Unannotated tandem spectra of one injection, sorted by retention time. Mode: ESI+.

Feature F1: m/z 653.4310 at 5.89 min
143.8848 4
150.1422 5
173.0147 5
215.0569 7
222.1608 7
245.0876 4
259.0716 4
263.0924 5
273.0849 4
281.2496 4
295.0808 4
303.2298 6
371.1798 24
372.1677 6
373.1876 25
375.1806 6
377.1713 4
389.1890 6
391.1987 100
392.1949 23
393.1956 51
395.1903 6
438.0969 5
577.4978 5
609.4227 5
635.3849 4
650.4344 5
651.4058 20
653.4286 66

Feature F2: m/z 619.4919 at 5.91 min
337.2351 3
339.2506 28
340.2542 6
540.0051 1
617.4771 20
619.4911 100

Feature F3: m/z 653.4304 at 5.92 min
281.2516 8
371.1697 9
373.1860 30
374.1911 6
375.1845 22
390.1979 5
391.1974 100
392.2034 13
393.1983 26
394.2075 9
650.4362 6
651.4159 10
653.4289 51

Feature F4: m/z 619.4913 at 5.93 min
337.2354 3
339.2511 23
340.2544 5
540.0033 2
616.4597 2
617.4761 17
619.4914 100

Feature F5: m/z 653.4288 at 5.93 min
200.9972 4
230.0434 6
231.0308 4
272.0962 5
281.2465 8
289.0976 4
299.2592 5
371.1739 10
373.1867 22
374.1799 7
375.1875 12
389.1853 16
391.1995 100
392.2017 25
393.1962 47
394.1972 10
395.1913 7
414.2216 7
577.4880 5
650.5031 5
651.4192 10
653.4305 40

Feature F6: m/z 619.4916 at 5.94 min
337.2336 3
339.2500 21
340.2560 4
540.0025 1
616.4623 1
617.4753 13
619.4900 100

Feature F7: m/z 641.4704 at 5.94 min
133.0765 3
159.1242 3
246.1785 4
281.0924 3
299.2647 4
312.2969 5
325.2079 7
327.2144 4
359.1458 3
361.2316 68
362.2375 13
460.2816 3
462.3110 3
638.3946 4
639.2281 3
639.3801 4
639.4838 4
641.4741 100

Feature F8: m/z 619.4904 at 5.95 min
337.2359 3
339.2511 23
340.2545 3
616.4659 1
617.4767 8
619.4906 100

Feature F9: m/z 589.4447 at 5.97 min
121.1069 2
203.1248 3
223.1019 3
228.1784 3
247.1080 3
259.1359 2
277.2147 6
279.2276 3
289.1858 3
299.1426 4
307.1880 3
309.2124 3
310.3194 3
311.2365 3
325.1617 2
337.2309 8
338.2242 2
384.1038 2
391.3006 3
447.0237 3
449.2764 3
501.4001 4
537.4916 3
545.6324 3
553.4871 3
555.4246 3
556.4418 3
573.5157 3
575.4652 6
583.1826 3
586.0586 6
586.3947 3
586.8447 3
587.4344 3
587.5391 7
589.4465 100

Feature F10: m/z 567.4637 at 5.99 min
129.0544 88
141.0557 71
159.0638 62
169.0974 43
173.1300 48
175.1411 44
187.1489 43
199.1688 55
209.1346 47
214.1694 43
237.1636 40
240.1819 39
251.2070 48
255.1643 41
258.9250 43
268.1248 38
277.2180 51
279.2344 86
282.2779 70
287.1671 38
295.9166 38
323.2391 39
338.2635 97
343.2188 73
344.2245 40
433.3773 41
471.4202 54
476.3724 56
478.3667 39
487.4615 38
518.3550 41
531.4327 45
549.4521 100
565.4345 38
565.5607 50
565.5874 52

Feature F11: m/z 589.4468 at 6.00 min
95.0888 3
124.0844 5
151.9613 4
171.0347 3
187.0809 4
193.0530 3
201.1696 3
245.2286 3
261.2292 5
275.1986 3
279.2312 3
281.0976 3
285.8158 4
299.2570 3
305.2433 3
337.2351 8
338.1697 3
338.2367 8
355.7880 3
382.4122 3
403.2916 3
403.3667 4
459.0366 3
477.9452 3
491.2994 3
521.9633 3
553.4504 3
556.4569 4
557.4448 3
564.5147 3
571.4506 3
572.4715 4
587.3613 6
587.4481 4
587.5430 13
589.4436 100

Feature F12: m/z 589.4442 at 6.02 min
123.1176 3
165.1231 2
195.1315 2
209.9980 2
245.2361 2
251.2025 2
253.2005 2
260.2495 2
272.1506 2
277.1984 3
282.2488 2
291.1707 2
300.1402 4
316.2011 2
321.2794 2
337.2328 4
339.2573 2
348.3141 3
349.1824 2
385.3415 2
445.3098 2
451.0752 2
493.3586 2
527.4774 2
529.3493 2
539.9700 2
545.4650 2
549.1069 2
549.3746 2
555.3763 2
569.4556 2
575.4702 3
587.3494 3
587.4320 2
587.5551 5
589.4445 100

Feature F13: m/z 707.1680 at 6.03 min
87.0561 2
179.1034 1
211.0425 2
223.0632 5
224.0606 3
266.9985 3
283.0405 2
285.0127 3
299.0586 2
299.0905 2
300.0779 2
300.1002 2
329.1519 2
342.2149 2
355.0653 2
356.0682 3
357.0743 6
358.0786 4
359.0271 2
361.0379 2
371.1040 5
372.0999 4
373.1005 8
375.1103 2
385.2592 2
391.0290 2
405.1314 2
431.0729 4
433.0753 2
446.1245 5
447.1203 4
637.2789 1
641.4681 2
675.3856 2
705.4314 2
707.1694 100

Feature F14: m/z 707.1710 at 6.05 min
101.0677 4
121.0989 3
132.1046 4
134.0296 3
159.0981 4
167.0492 4
178.0917 6
223.0641 4
225.0477 3
226.0424 3
248.0651 3
356.0728 3
357.0613 7
371.0955 3
372.1015 5
373.1056 3
374.0921 5
418.0316 3
429.0933 3
430.0955 4
431.0823 3
448.1026 6
457.3492 3
557.2955 3
604.5144 3
644.4279 4
645.5534 3
646.4305 3
663.2546 3
668.4702 3
672.3758 3
675.4073 7
696.4542 3
704.4147 5
704.5358 3
707.1675 100

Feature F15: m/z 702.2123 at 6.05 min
97.0637 13
109.0963 14
167.0540 17
223.0639 14
224.0647 20
267.0178 16
281.0515 15
283.0476 19
299.0625 49
325.1615 11
341.0174 24
342.0221 11
355.0692 85
356.0776 13
357.0780 15
358.0660 21
371.1008 100
372.1051 30
391.1487 11
395.1494 16
419.1658 12
429.0891 27
430.0927 22
445.1169 35
446.1110 16
447.1213 17
519.1491 13
620.5038 11
641.4673 13
644.4415 12
663.4570 57
664.3609 12
664.4556 36
699.4767 20
699.5419 15
700.4466 13

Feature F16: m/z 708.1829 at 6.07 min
101.0969 30
114.0628 39
138.0977 45
156.9993 26
168.1167 32
175.0478 38
201.1034 46
261.1390 29
281.2504 27
287.2355 28
293.1106 35
321.2467 35
329.1592 32
333.1284 33
336.9378 41
357.0615 34
361.2336 27
373.0974 29
374.1086 27
394.1490 37
486.1174 28
547.3746 34
567.2657 50
569.4231 27
583.1572 32
620.4894 39
641.5908 39
643.3862 32
646.4171 27
649.4277 50
656.1560 28
665.2869 50
666.4302 32
689.9926 30
705.4715 100
706.4792 28

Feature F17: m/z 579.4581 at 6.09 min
137.1327 10
158.0958 8
163.1501 9
185.1308 10
214.1620 10
282.2810 9
307.2624 12
337.1767 8
375.3120 8
389.3863 10
401.3309 8
405.3771 30
410.3280 9
414.3344 8
419.3882 14
427.3576 8
436.3472 8
449.3589 11
477.3991 10
523.4519 24
525.4755 11
527.4756 9
541.4578 26
543.4766 27
544.4792 14
545.4853 17
559.4683 59
560.4759 43
561.4874 34
562.4981 17
563.4985 12
576.4567 9
577.3961 10
577.4496 14
577.4847 19
579.4590 100

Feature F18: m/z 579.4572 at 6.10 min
125.0983 8
151.1474 6
155.1043 6
171.1005 7
175.1457 8
179.1406 6
189.1145 8
263.2368 8
265.2167 11
279.2353 14
293.2394 9
299.3027 7
321.2765 13
333.2789 7
405.3745 15
406.3781 12
411.3228 6
419.3847 7
431.3599 8
435.3407 16
436.3416 6
449.3600 12
523.4487 15
525.4597 8
541.4595 24
542.4603 22
543.4897 13
544.4786 8
559.4673 71
560.4751 31
561.4838 24
562.4979 16
576.4694 14
577.4429 14
577.4897 31
579.4581 100

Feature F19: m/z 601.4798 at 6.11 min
125.0952 4
171.1019 9
281.2426 6
299.2608 12
420.3585 4
421.8304 8
562.4946 5
580.5166 4
585.4848 4
598.3613 5
598.4495 14
599.4675 100
601.4795 58

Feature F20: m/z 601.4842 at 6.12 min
95.0836 4
98.0988 6
108.0886 4
147.1141 5
153.1301 5
166.1621 4
169.1611 7
171.0985 6
179.1344 4
203.0585 5
245.2267 4
246.2352 6
281.2446 5
281.2997 5
282.2594 12
301.2118 4
317.2104 4
321.2417 5
348.2878 5
414.9759 5
435.3745 7
436.3863 6
461.3563 5
483.3783 6
495.1128 5
559.3184 4
561.4763 6
566.3780 4
580.4955 5
581.5074 6
582.4963 6
598.4445 6
599.4638 98
601.4778 100

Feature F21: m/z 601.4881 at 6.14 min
126.1003 6
133.0864 5
152.1525 5
155.1425 7
158.9606 5
163.1039 5
171.0990 5
176.9905 6
222.0847 5
280.2680 5
299.1376 5
299.2584 9
304.1470 5
321.2454 5
323.2549 6
327.1460 5
334.0374 6
335.1392 6
348.1266 5
361.2361 5
398.8404 5
405.3732 5
409.3821 7
467.7731 6
512.7344 5
561.4753 6
562.3274 5
562.4988 14
580.5042 7
581.5054 5
584.4893 5
587.4589 6
598.3983 5
598.4426 12
599.3566 6
599.4656 100

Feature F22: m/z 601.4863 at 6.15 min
195.1006 6
253.2471 7
264.2451 6
281.2458 7
598.4531 7
599.3178 6
599.4635 100
601.4814 61

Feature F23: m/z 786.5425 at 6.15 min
115.1122 6
124.0884 7
184.0709 57
279.8929 4
284.8136 5
307.1757 5
310.7114 11
339.2518 7
343.7745 8
449.3521 5
452.7906 6
461.7942 5
473.3591 7
489.2861 5
603.4185 5
614.2173 4
615.4042 5
615.4680 10
617.4795 22
618.4069 6
619.4929 100
620.3046 5
620.4935 33
621.4397 11
621.4959 11
622.4332 6
646.2923 6
731.3544 5
739.4852 5
743.3506 5
747.3763 7
749.4091 6
764.4082 8
772.4011 6
782.7834 8
786.5414 21

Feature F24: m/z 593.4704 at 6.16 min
97.0680 5
125.1296 6
144.0621 4
165.1206 5
171.1009 8
183.1409 4
223.0615 4
263.2375 9
275.2030 4
279.2350 9
281.2470 11
297.2681 4
299.2559 8
310.3067 21
327.3306 5
328.3644 6
337.2359 25
339.2477 13
351.0693 4
377.3427 4
383.2878 5
405.3720 6
513.2328 4
523.4540 5
529.3474 5
533.4819 4
559.4712 10
561.4891 5
562.4897 4
573.4411 4
573.4891 7
589.2758 4
590.4509 12
591.3860 6
591.4575 64
593.4733 100

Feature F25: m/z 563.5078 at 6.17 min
117.0922 14
139.1101 8
145.1037 9
196.8646 9
203.0244 9
207.0408 8
235.2020 14
282.2861 14
283.2770 9
291.2752 8
299.3194 8
301.2910 9
327.3377 16
345.2563 10
419.3280 9
434.8082 8
435.3352 16
447.4191 11
449.3637 17
461.4279 9
474.3576 9
476.8797 9
508.4909 9
523.3622 8
525.4035 11
527.4783 10
543.5015 8
545.4333 8
545.4892 26
546.4937 9
547.4964 12
560.3698 15
560.4648 11
560.5162 99
561.3577 17
561.4911 100

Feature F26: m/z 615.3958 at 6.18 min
96.0873 8
110.1047 8
118.9851 13
125.0924 8
137.1340 9
150.9369 9
167.0376 10
169.1198 8
173.1377 10
184.9811 12
187.0082 7
201.0240 7
243.8986 9
253.2568 7
317.2078 13
319.2357 12
330.9322 10
336.1534 8
337.1683 14
337.2304 17
339.2027 9
339.2497 100
401.4197 9
415.8893 8
449.3710 8
450.4159 10
517.3870 8
541.4867 8
553.9684 8
569.3732 8
595.8779 9
612.4678 7
613.3301 12
613.3785 8
613.4753 55
615.3905 21

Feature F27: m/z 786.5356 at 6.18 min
184.0742 79
206.1443 10
227.0145 6
290.1655 5
339.2482 7
361.2297 6
375.1599 9
465.3629 8
471.3790 5
487.1923 8
504.6708 5
554.2078 5
573.4594 7
613.4424 5
615.3928 5
615.4606 5
619.4860 100
620.4989 34
621.4604 5
621.4941 13
622.4572 5
641.4519 6
665.3126 7
670.4126 5
684.3987 6
697.5673 5
713.5318 7
743.3411 5
765.9924 5
766.3102 5
783.1837 7
783.3104 10
783.4036 7
784.0354 7
785.0342 6
786.5396 23

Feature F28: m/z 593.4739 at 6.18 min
82.9434 9
111.1156 9
137.0970 8
169.1139 8
179.1783 11
193.1588 9
207.1748 8
227.1651 9
251.1437 11
261.2314 16
277.2258 21
279.2311 16
281.2460 16
295.1916 8
309.3206 8
310.3119 37
317.2021 14
318.9730 11
327.3347 17
328.3412 8
329.3451 12
339.2445 19
354.8570 8
361.6737 9
403.3595 16
429.1571 9
437.3093 9
476.9647 11
533.4713 9
559.4683 10
573.4465 9
575.4519 8
590.4366 20
590.4803 13
591.4603 100
593.4739 65

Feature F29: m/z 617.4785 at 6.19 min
137.1323 4
139.1502 4
193.0283 3
232.0501 4
267.9448 4
280.2284 4
317.2107 4
320.2344 6
322.2439 5
329.9533 5
337.1643 17
337.2367 8
337.9208 3
338.1681 5
338.2370 6
339.1636 9
339.2542 58
340.1640 4
340.2494 9
341.2038 7
351.1469 3
415.9815 4
455.9777 3
469.3445 3
540.0126 5
556.2096 3
557.3484 4
558.0109 4
558.4680 4
559.5352 6
614.4136 5
615.3976 8
615.4512 13
615.5266 4
615.5776 29
617.4774 100

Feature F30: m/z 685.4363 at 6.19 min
154.1301 7
184.0753 4
184.8845 4
194.9912 5
204.1577 5
230.0385 4
242.8416 6
250.2542 9
284.9171 4
288.8266 5
290.8251 5
301.2149 5
366.3207 5
371.1054 4
391.1955 8
402.2740 7
404.2345 3
406.2081 3
424.9776 4
429.0107 3
513.2855 5
519.2629 4
524.2885 4
601.4341 5
602.0641 4
625.4078 7
629.5956 4
636.4850 4
645.4275 4
647.4568 5
648.4731 8
682.7747 7
683.3109 4
683.4318 12
683.4720 5
685.4303 100

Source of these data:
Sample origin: Homo sapiens
MS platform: maXis
Study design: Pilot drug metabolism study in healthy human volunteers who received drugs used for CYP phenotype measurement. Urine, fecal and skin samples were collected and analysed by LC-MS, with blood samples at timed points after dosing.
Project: DrugMetabolism
Keywords: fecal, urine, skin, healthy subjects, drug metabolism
